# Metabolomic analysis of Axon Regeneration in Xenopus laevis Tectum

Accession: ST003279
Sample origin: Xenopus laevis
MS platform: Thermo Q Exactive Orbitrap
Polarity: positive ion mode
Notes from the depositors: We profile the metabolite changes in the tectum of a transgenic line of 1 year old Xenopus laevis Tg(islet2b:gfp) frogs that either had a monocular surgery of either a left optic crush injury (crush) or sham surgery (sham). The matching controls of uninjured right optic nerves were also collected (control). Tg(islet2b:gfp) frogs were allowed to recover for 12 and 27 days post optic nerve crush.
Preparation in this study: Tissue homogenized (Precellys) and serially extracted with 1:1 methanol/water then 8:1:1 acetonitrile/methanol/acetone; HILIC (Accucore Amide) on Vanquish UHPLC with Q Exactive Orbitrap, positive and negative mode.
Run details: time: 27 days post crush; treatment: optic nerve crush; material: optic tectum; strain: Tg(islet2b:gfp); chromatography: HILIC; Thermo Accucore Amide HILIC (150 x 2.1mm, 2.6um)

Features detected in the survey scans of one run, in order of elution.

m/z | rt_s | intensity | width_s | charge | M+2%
430.2428 | 88 | 3.9e5 | 3 | - | -
855.5057 | 88 | 3.9e5 | 3 | 1 | -
90.9771 | 88 | 3.9e5 | 3 | - | -
283.1747 | 88 | 3.8e5 | 4 | - | -
438.3781 | 88 | 3.8e5 | 3 | - | -
140.0681 | 88 | 3.8e5 | 3 | - | -
240.1801 | 88 | 3.8e5 | 3 | - | -
443.3334 | 88 | 3.8e5 | 3 | - | -
477.3426 | 88 | 3.7e5 | 3 | - | -
483.2473 | 88 | 3.7e5 | 3 | - | -
719.3521 | 88 | 3.6e5 | 3 | 1 | 36
127.1230 | 88 | 3.6e5 | 4 | - | -
301.0747 | 88 | 3.6e5 | 3 | - | -
330.3148 | 88 | 3.6e5 | 3 | - | -
708.4879 | 88 | 3.5e5 | 3 | 1 | -
571.2995 | 88 | 3.5e5 | 3 | - | -
570.4200 | 88 | 3.5e5 | 3 | - | -
478.2921 | 88 | 3.4e5 | 3 | - | -
308.2425 | 88 | 3.4e5 | 3 | - | -
526.4303 | 88 | 3.4e5 | 3 | - | -
173.0783 | 88 | 3.3e5 | 3 | - | -
414.2145 | 88 | 3.3e5 | 3 | - | -
428.2483 | 88 | 3.3e5 | 3 | - | -
394.3520 | 88 | 3.2e5 | 3 | - | -
268.2113 | 88 | 3.2e5 | 3 | - | -
173.1072 | 88 | 3.2e5 | 3 | - | -
482.4041 | 88 | 3.1e5 | 3 | 1 | -
172.9796 | 88 | 3.0e5 | 4 | - | -
368.4244 | 88 | 3.0e5 | 3 | - | -
302.2837 | 88 | 3.0e5 | 3 | - | -
429.3178 | 88 | 3.0e5 | 3 | - | -
372.2583 | 88 | 3.0e5 | 3 | - | -
130.1590 | 88 | 3.0e5 | 3 | - | -
564.3579 | 88 | 3.0e5 | 3 | - | -
465.2604 | 88 | 2.9e5 | 3 | - | -
493.2036 | 88 | 2.9e5 | 3 | - | -
830.5454 | 88 | 2.9e5 | 3 | 1 | -
468.4404 | 88 | 2.9e5 | 3 | - | -
454.3728 | 88 | 2.9e5 | 3 | - | -
338.2602 | 88 | 2.9e5 | 3 | - | -
786.5193 | 88 | 2.9e5 | 3 | - | -
774.5558 | 88 | 2.9e5 | 3 | 1 | -
270.3150 | 88 | 2.8e5 | 4 | - | -
156.0419 | 88 | 2.8e5 | 3 | - | -
499.2215 | 88 | 2.8e5 | 3 | - | -
433.2037 | 88 | 2.8e5 | 3 | - | -
565.2818 | 88 | 2.8e5 | 3 | - | -
581.3648 | 88 | 2.8e5 | 3 | - | -
299.1209 | 88 | 2.8e5 | 5 | - | -
468.3887 | 88 | 2.7e5 | 3 | - | -
512.4147 | 88 | 2.7e5 | 3 | - | -
129.1386 | 88 | 2.7e5 | 4 | - | -
591.3493 | 88 | 2.7e5 | 3 | - | -
730.5293 | 88 | 2.7e5 | 4 | - | -
160.1330 | 88 | 2.7e5 | 3 | - | -
410.3470 | 88 | 2.7e5 | 3 | - | -
459.3282 | 88 | 2.7e5 | 3 | - | -
479.3580 | 88 | 2.7e5 | 4 | - | -
874.5710 | 88 | 2.7e5 | 3 | 1 | -
581.2559 | 88 | 2.7e5 | 3 | - | -
172.1694 | 88 | 2.7e5 | 3 | - | -
503.3336 | 88 | 2.7e5 | 4 | 1 | -
374.3409 | 88 | 2.6e5 | 3 | - | -
188.1642 | 88 | 2.6e5 | 4 | - | -
182.1902 | 88 | 2.6e5 | 3 | - | -
186.1851 | 88 | 2.6e5 | 7 | - | -
220.0793 | 88 | 2.6e5 | 5 | - | -
399.2498 | 88 | 2.6e5 | 4 | - | -
742.4489 | 88 | 2.6e5 | 3 | 1 | -
271.2740 | 88 | 2.6e5 | 4 | - | -
193.1811 | 88 | 2.6e5 | 3 | - | -
114.1279 | 88 | 2.6e5 | 3 | - | -
547.3596 | 88 | 2.5e5 | 3 | - | -
729.4173 | 88 | 2.5e5 | 3 | 1 | -
289.1406 | 88 | 2.5e5 | 3 | - | -
299.3056 | 88 | 2.5e5 | 3 | - | -
196.2057 | 88 | 2.5e5 | 3 | - | -
498.3989 | 88 | 2.5e5 | 4 | - | -
570.4564 | 88 | 2.5e5 | 3 | - | -
123.0792 | 88 | 2.5e5 | 3 | - | -
615.3259 | 88 | 2.5e5 | 3 | - | -
91.0545 | 88 | 2.5e5 | 3 | - | -
148.0966 | 88 | 2.5e5 | 4 | - | -
707.4536 | 88 | 2.5e5 | 3 | - | -
158.1538 | 88 | 2.4e5 | 3 | - | -
763.3779 | 88 | 2.4e5 | 3 | - | -
405.2603 | 88 | 2.4e5 | 3 | - | -
415.3023 | 88 | 2.4e5 | 3 | - | -
285.2897 | 88 | 2.4e5 | 3 | - | -
220.0900 | 88 | 2.4e5 | 4 | - | -
487.3596 | 88 | 2.4e5 | 3 | - | -
795.4845 | 88 | 2.4e5 | 3 | - | -
625.3910 | 88 | 2.4e5 | 4 | - | -
240.9667 | 88 | 2.4e5 | 3 | - | -
449.3477 | 88 | 2.4e5 | 3 | - | -
400.3049 | 88 | 2.3e5 | 4 | - | -
922.6292 | 88 | 2.3e5 | 3 | - | -
219.0947 | 88 | 2.3e5 | 4 | - | -
663.4274 | 88 | 2.3e5 | 3 | - | -
424.3624 | 88 | 2.2e5 | 3 | - | -
585.2872 | 88 | 2.2e5 | 3 | - | -
614.4828 | 88 | 2.2e5 | 3 | - | -
659.5817 | 88 | 2.2e5 | 3 | - | -
352.1816 | 88 | 2.2e5 | 3 | - | -
111.0919 | 88 | 2.2e5 | 3 | - | -
122.0965 | 88 | 2.2e5 | 3 | - | -
195.1489 | 88 | 2.2e5 | 3 | - | -
380.3362 | 88 | 2.2e5 | 4 | - | -
356.3153 | 88 | 2.2e5 | 4 | - | -
818.5818 | 88 | 2.2e5 | 3 | - | -
303.1411 | 88 | 2.1e5 | 5 | - | -
231.1270 | 88 | 2.1e5 | 4 | - | -
619.4014 | 88 | 2.1e5 | 3 | - | -
370.3673 | 88 | 2.1e5 | 4 | - | -
150.1276 | 88 | 2.1e5 | 3 | - | -
519.3286 | 88 | 2.1e5 | 3 | - | -
707.4327 | 88 | 2.1e5 | 3 | - | -
228.2319 | 88 | 2.1e5 | 5 | - | -
918.5977 | 88 | 2.0e5 | 3 | - | -
445.3125 | 88 | 2.0e5 | 3 | - | -
401.2866 | 88 | 2.0e5 | 3 | - | -
851.4751 | 88 | 2.0e5 | 4 | - | -
214.2162 | 88 | 2.0e5 | 4 | - | -
542.4252 | 88 | 2.0e5 | 4 | - | -
899.5317 | 88 | 2.0e5 | 4 | - | -
461.3475 | 88 | 2.0e5 | 3 | - | -
686.5037 | 88 | 2.0e5 | 3 | - | -
642.4771 | 88 | 2.0e5 | 3 | - | -
786.4749 | 88 | 2.0e5 | 3 | - | -
742.4934 | 88 | 2.0e5 | 4 | - | -
483.1646 | 88 | 2.0e5 | 4 | - | -
312.3619 | 88 | 1.9e5 | 3 | - | -
258.2787 | 88 | 1.9e5 | 5 | - | -
526.3941 | 88 | 1.9e5 | 4 | - | -
528.4094 | 88 | 1.9e5 | 5 | - | -
475.3024 | 88 | 1.9e5 | 3 | - | -
399.3073 | 88 | 1.9e5 | 3 | - | -
434.2658 | 88 | 1.9e5 | 4 | - | -
276.2683 | 88 | 1.9e5 | 4 | - | -
242.2474 | 88 | 1.9e5 | 5 | - | -
473.3438 | 88 | 1.9e5 | 3 | - | -
285.3276 | 88 | 1.9e5 | 3 | - | -
391.1926 | 88 | 1.9e5 | 6 | - | -
396.3314 | 88 | 1.9e5 | 3 | - | -
405.0526 | 88 | 1.8e5 | 4 | - | -
484.3834 | 88 | 1.8e5 | 3 | - | -
254.2838 | 88 | 1.8e5 | 3 | - | -
416.2845 | 88 | 1.8e5 | 3 | - | -
200.2007 | 88 | 1.8e5 | 4 | - | -
440.3572 | 88 | 1.8e5 | 3 | - | -
202.1799 | 88 | 1.8e5 | 4 | - | -
449.1773 | 88 | 1.8e5 | 5 | - | -
387.0864 | 88 | 1.8e5 | 3 | - | -
342.1010 | 88 | 1.7e5 | 4 | - | -
556.4410 | 88 | 1.7e5 | 3 | - | -
226.9512 | 88 | 1.7e5 | 6 | - | -
71.0821 | 88 | 1.7e5 | 3 | - | -
563.3546 | 88 | 1.7e5 | 4 | - | -
272.2942 | 88 | 1.7e5 | 4 | - | -
169.1698 | 88 | 1.7e5 | 4 | - | -
286.2734 | 88 | 1.7e5 | 4 | - | -
363.1408 | 88 | 1.7e5 | 4 | - | -
807.4493 | 88 | 1.7e5 | 3 | - | -
862.6080 | 88 | 1.7e5 | 3 | - | -
371.2761 | 88 | 1.7e5 | 4 | - | -
533.3441 | 88 | 1.7e5 | 3 | - | -
577.3703 | 88 | 1.7e5 | 4 | - | -
366.3207 | 88 | 1.7e5 | 3 | - | -
629.3135 | 88 | 1.7e5 | 4 | - | -
347.1669 | 88 | 1.6e5 | 3 | - | -
148.9932 | 88 | 1.6e5 | 3 | - | -
591.3852 | 88 | 1.6e5 | 4 | - | -
663.4069 | 88 | 1.6e5 | 4 | - | -
280.2996 | 88 | 1.6e5 | 3 | - | -
608.3839 | 88 | 1.6e5 | 3 | - | -
751.4598 | 88 | 1.6e5 | 5 | - | -
795.5056 | 88 | 1.6e5 | 3 | - | -
939.5276 | 88 | 1.6e5 | 3 | - | -
165.1385 | 88 | 1.6e5 | 6 | - | -
773.4432 | 88 | 1.6e5 | 3 | - | -
252.1437 | 88 | 1.5e5 | 3 | - | -
680.4789 | 88 | 1.5e5 | 4 | - | -
531.3858 | 88 | 1.5e5 | 5 | - | -
547.3231 | 88 | 1.5e5 | 4 | - | -
586.4518 | 88 | 1.5e5 | 4 | - | -
439.2213 | 88 | 1.5e5 | 3 | - | -
625.2816 | 88 | 1.5e5 | 4 | - | -
206.1021 | 88 | 1.5e5 | 4 | - | -
385.2916 | 88 | 1.5e5 | 5 | - | -
600.4671 | 88 | 1.5e5 | 3 | - | -
459.3073 | 88 | 1.5e5 | 3 | - | -
503.3541 | 88 | 1.5e5 | 4 | - | -
752.5145 | 88 | 1.5e5 | 3 | - | -
962.6245 | 88 | 1.5e5 | 4 | - | -
174.1487 | 88 | 1.5e5 | 4 | - | -
703.3773 | 88 | 1.5e5 | 3 | - | -
545.2449 | 88 | 1.5e5 | 3 | - | -
460.3103 | 88 | 1.4e5 | 3 | - | -
389.2501 | 88 | 1.4e5 | 3 | - | -
141.1021 | 88 | 1.4e5 | 3 | - | -
635.4118 | 88 | 1.4e5 | 4 | - | -
659.3519 | 88 | 1.4e5 | 3 | - | -
259.1148 | 88 | 1.4e5 | 4 | - | -
648.3788 | 88 | 1.4e5 | 3 | - | -
669.4170 | 88 | 1.4e5 | 8 | - | -
489.3179 | 88 | 1.4e5 | 3 | - | -
210.1333 | 88 | 1.4e5 | 3 | - | -
609.3077 | 88 | 1.4e5 | 4 | - | -
155.1541 | 88 | 1.4e5 | 4 | - | -
763.4227 | 88 | 1.3e5 | 4 | - | -
751.4793 | 88 | 1.3e5 | 3 | - | -
425.2863 | 88 | 1.3e5 | 4 | - | -
158.9639 | 88 | 1.3e5 | 5 | - | -
807.4045 | 88 | 1.3e5 | 3 | - | -
575.3755 | 88 | 1.3e5 | 6 | - | -
485.2445 | 88 | 1.3e5 | 3 | - | -
136.1120 | 88 | 1.3e5 | 7 | - | -
455.1953 | 88 | 1.3e5 | 7 | - | -
796.5401 | 88 | 1.2e5 | 4 | - | -
386.2376 | 88 | 1.2e5 | 3 | - | -
966.6547 | 88 | 1.2e5 | 6 | - | -
255.1562 | 88 | 1.2e5 | 5 | - | -
943.5585 | 88 | 1.2e5 | 4 | - | -
549.3384 | 88 | 1.2e5 | 6 | - | -
352.3051 | 88 | 1.2e5 | 3 | - | -
190.1071 | 88 | 1.2e5 | 5 | - | -
487.3233 | 88 | 1.1e5 | 4 | - | -
572.4360 | 88 | 1.1e5 | 3 | - | -
895.5015 | 88 | 1.1e5 | 4 | - | -
421.2332 | 88 | 1.1e5 | 9 | - | -
517.3699 | 88 | 1.1e5 | 3 | - | -
531.3496 | 88 | 1.1e5 | 4 | - | -
495.0897 | 88 | 1.1e5 | 3 | - | -
630.4774 | 88 | 1.1e5 | 7 | - | -
326.2531 | 88 | 1.1e5 | 4 | - | -
541.2607 | 89 | 3.2e5 | 4 | - | -
87.1003 | 89 | 3.0e5 | 4 | - | -
604.3523 | 89 | 2.4e5 | 4 | - | -
100.1125 | 89 | 2.2e5 | 3 | - | -
95.0608 | 89 | 2.0e5 | 3 | - | -
81.0453 | 89 | 1.9e5 | 3 | - | -
81.9883 | 89 | 1.0e5 | 6 | - | -
69.0454 | 89 | 1.0e5 | 6 | - | -
108.0810 | 89 | 7.9e4 | 6 | - | -
114.0664 | 89 | 6.7e4 | 7 | - | -
598.4510 | 89 | 6.1e4 | 7 | - | -
791.4743 | 89 | 5.7e4 | 7 | - | -
376.2580 | 89 | 5.6e4 | 8 | - | -
802.5869 | 89 | 5.5e4 | 5 | - | -
365.1561 | 95 | 6.3e5 | 4 | 1 | 9
282.3147 | 95 | 6.2e5 | 4 | 1 | 19
437.2343 | 95 | 5.8e5 | 5 | 1 | -
481.2604 | 95 | 5.7e5 | 5 | 1 | -
349.1821 | 95 | 5.7e5 | 4 | 1 | -
393.2081 | 95 | 5.6e5 | 5 | 1 | -
360.3613 | 95 | 5.6e5 | 4 | 1 | -
256.1746 | 95 | 5.0e5 | 5 | 1 | -
263.0881 | 95 | 4.5e5 | 5 | 1 | -
560.3260 | 95 | 4.5e5 | 4 | 1 | -
321.1300 | 95 | 4.3e5 | 4 | 1 | 8
95.0607 | 95 | 4.1e5 | 4 | - | -
233.2005 | 95 | 3.8e5 | 5 | 1 | -
318.2912 | 95 | 3.6e5 | 4 | 1 | 36
516.3001 | 95 | 3.5e5 | 4 | 1 | -
353.1442 | 95 | 3.3e5 | 4 | 1 | -
532.3827 | 95 | 3.1e5 | 4 | 1 | -
342.3356 | 95 | 3.1e5 | 4 | 1 | -
277.1040 | 95 | 3.1e5 | 5 | 1 | -
346.3093 | 95 | 2.8e5 | 4 | 1 | -
576.4088 | 95 | 2.8e5 | 4 | 1 | -
488.3566 | 95 | 2.6e5 | 4 | 1 | -
118.1226 | 95 | 2.5e5 | 5 | - | -
180.0585 | 95 | 2.5e5 | 6 | - | -
610.3698 | 95 | 2.5e5 | 4 | 1 | 26
203.1749 | 95 | 2.4e5 | 5 | - | -
133.0758 | 95 | 2.4e5 | 6 | - | -
566.3438 | 95 | 2.3e5 | 4 | 1 | 26
81.0452 | 95 | 2.3e5 | 4 | - | -
702.4977 | 95 | 2.2e5 | 4 | 1 | -
620.4349 | 95 | 2.2e5 | 4 | 1 | -
393.2846 | 95 | 2.2e5 | 4 | 1 | -
597.3380 | 95 | 2.2e5 | 4 | 1 | -
746.5236 | 95 | 2.1e5 | 4 | 1 | -
277.1132 | 95 | 2.1e5 | 4 | 1 | -
565.2813 | 95 | 2.1e5 | 5 | 1 | -
123.0790 | 95 | 2.0e5 | 4 | - | -
553.3120 | 95 | 2.0e5 | 4 | 1 | -
581.2552 | 95 | 1.9e5 | 5 | 1 | -
631.2990 | 95 | 1.9e5 | 4 | 1 | 33
641.3641 | 95 | 1.9e5 | 4 | 1 | -
654.3958 | 95 | 1.9e5 | 4 | 1 | 28
472.2739 | 95 | 1.9e5 | 4 | 1 | -
522.3178 | 95 | 1.8e5 | 4 | 1 | 24
121.0162 | 95 | 1.8e5 | 4 | - | -
587.2730 | 95 | 1.8e5 | 4 | 1 | 32
212.1486 | 95 | 1.8e5 | 5 | - | -
318.2782 | 95 | 1.8e5 | 4 | 1 | -
521.2552 | 95 | 1.8e5 | 5 | 1 | -
326.3771 | 95 | 1.7e5 | 4 | 1 | -
664.4609 | 95 | 1.7e5 | 4 | 1 | -
790.5498 | 95 | 1.7e5 | 4 | 1 | -
228.2680 | 95 | 1.6e5 | 4 | - | -
69.0453 | 95 | 1.6e5 | 4 | - | -
493.3120 | 95 | 1.5e5 | 4 | 1 | -
296.2938 | 95 | 1.5e5 | 4 | - | -
340.3200 | 95 | 1.5e5 | 4 | 1 | -
679.4010 | 95 | 1.5e5 | 4 | 1 | -
141.1382 | 95 | 1.5e5 | 5 | - | -
421.3159 | 95 | 1.5e5 | 4 | 1 | -
440.4084 | 95 | 1.5e5 | 4 | 1 | -
81.9883 | 95 | 1.5e5 | 4 | - | -
723.4269 | 95 | 1.5e5 | 4 | 1 | -
658.4716 | 95 | 1.4e5 | 4 | 1 | -
543.2468 | 95 | 1.4e5 | 4 | 1 | 39
698.4220 | 95 | 1.4e5 | 4 | 1 | 29
537.2291 | 95 | 1.4e5 | 4 | 1 | -
144.9818 | 95 | 1.4e5 | 5 | - | -
312.2886 | 95 | 1.3e5 | 4 | - | -
675.3252 | 95 | 1.3e5 | 4 | 1 | 34
767.4531 | 95 | 1.3e5 | 4 | 1 | -
444.3304 | 95 | 1.3e5 | 4 | 1 | -
100.1123 | 95 | 1.3e5 | 4 | - | -
509.2859 | 95 | 1.3e5 | 4 | 1 | -
685.3901 | 95 | 1.3e5 | 4 | 1 | -
324.1501 | 95 | 1.2e5 | 4 | - | -
348.3249 | 95 | 1.2e5 | 4 | - | -
477.2291 | 95 | 1.2e5 | 5 | - | -
314.3043 | 95 | 1.2e5 | 4 | - | -
328.2319 | 95 | 1.2e5 | 4 | - | -
527.2730 | 95 | 1.2e5 | 4 | - | -
368.3511 | 95 | 1.1e5 | 4 | - | -
449.2859 | 95 | 1.1e5 | 4 | - | -
614.4455 | 95 | 1.1e5 | 4 | 1 | -
811.4790 | 95 | 1.1e5 | 4 | 1 | -
242.2835 | 95 | 1.1e5 | 4 | - | -
719.3513 | 95 | 1.1e5 | 4 | 1 | -
398.2401 | 95 | 1.1e5 | 5 | - | -
708.4870 | 95 | 1.0e5 | 4 | 1 | -
635.3747 | 95 | 1.0e5 | 4 | 1 | -
270.2783 | 95 | 9.9e4 | 5 | - | -
368.4239 | 95 | 9.8e4 | 4 | - | -
742.4480 | 95 | 9.7e4 | 4 | 1 | -
834.5763 | 95 | 9.4e4 | 4 | 1 | -
478.2916 | 95 | 9.4e4 | 5 | 1 | 36
121.9743 | 95 | 9.4e4 | 4 | - | -
460.2675 | 95 | 9.1e4 | 6 | - | -
537.3380 | 95 | 8.9e4 | 4 | 1 | -
855.5050 | 95 | 8.8e4 | 4 | 1 | -
526.4297 | 95 | 8.7e4 | 4 | - | -
438.3775 | 95 | 8.6e4 | 4 | - | -
372.2580 | 95 | 8.3e4 | 4 | - | -
477.3420 | 95 | 8.3e4 | 4 | - | -
499.2210 | 95 | 8.2e4 | 5 | - | -
581.3642 | 95 | 8.1e4 | 4 | 1 | -
414.2140 | 95 | 8.0e4 | 5 | - | -
416.2840 | 95 | 7.9e4 | 5 | - | -
338.2597 | 95 | 7.7e4 | 4 | - | -
374.3405 | 95 | 7.6e4 | 4 | - | -
285.3272 | 95 | 7.6e4 | 4 | - | -
352.1813 | 95 | 7.6e4 | 5 | - | -
763.3772 | 95 | 7.6e4 | 4 | - | -
570.4195 | 95 | 7.5e4 | 4 | - | -
571.2989 | 95 | 7.5e4 | 4 | - | -
366.2909 | 95 | 7.5e4 | 5 | 1 | -
878.6016 | 95 | 7.5e4 | 4 | 1 | -
468.4397 | 95 | 7.4e4 | 4 | - | -
454.3723 | 95 | 7.4e4 | 4 | - | -
482.4036 | 95 | 7.1e4 | 4 | - | -
465.2600 | 95 | 6.9e4 | 4 | - | -
570.4558 | 95 | 6.9e4 | 4 | - | -
512.4141 | 95 | 6.8e4 | 4 | - | -
460.3100 | 95 | 6.8e4 | 5 | - | -
302.2833 | 95 | 6.8e4 | 4 | - | -
313.3202 | 95 | 6.7e4 | 5 | - | -
686.5027 | 95 | 6.7e4 | 4 | - | -
268.2110 | 95 | 6.7e4 | 5 | - | -
663.4270 | 95 | 6.6e4 | 7 | - | -
922.6281 | 95 | 6.6e4 | 4 | - | -
479.3576 | 95 | 6.5e4 | 5 | - | -
547.3590 | 95 | 6.5e4 | 4 | 1 | -
270.3146 | 95 | 6.5e4 | 4 | - | -
874.5702 | 95 | 6.5e4 | 5 | - | -
487.3591 | 95 | 6.4e4 | 4 | - | -
493.2029 | 95 | 6.4e4 | 4 | - | -
591.3485 | 95 | 6.4e4 | 4 | - | -
146.9800 | 95 | 6.4e4 | 5 | - | -
449.3473 | 95 | 6.3e4 | 5 | - | -
468.3880 | 95 | 6.3e4 | 4 | - | -
729.4161 | 95 | 6.3e4 | 4 | - | -
114.1277 | 95 | 6.3e4 | 4 | - | -
730.5287 | 95 | 6.2e4 | 4 | - | -
615.3253 | 95 | 6.2e4 | 4 | - | -
94.0654 | 95 | 6.2e4 | 4 | - | -
774.5549 | 95 | 5.9e4 | 4 | - | -
415.3018 | 95 | 5.9e4 | 4 | - | -
160.1328 | 95 | 5.9e4 | 4 | - | -
91.0545 | 95 | 5.8e4 | 4 | - | -
786.5188 | 95 | 5.8e4 | 4 | - | -
283.1742 | 95 | 5.7e4 | 4 | - | -
707.4530 | 95 | 5.7e4 | 4 | - | -
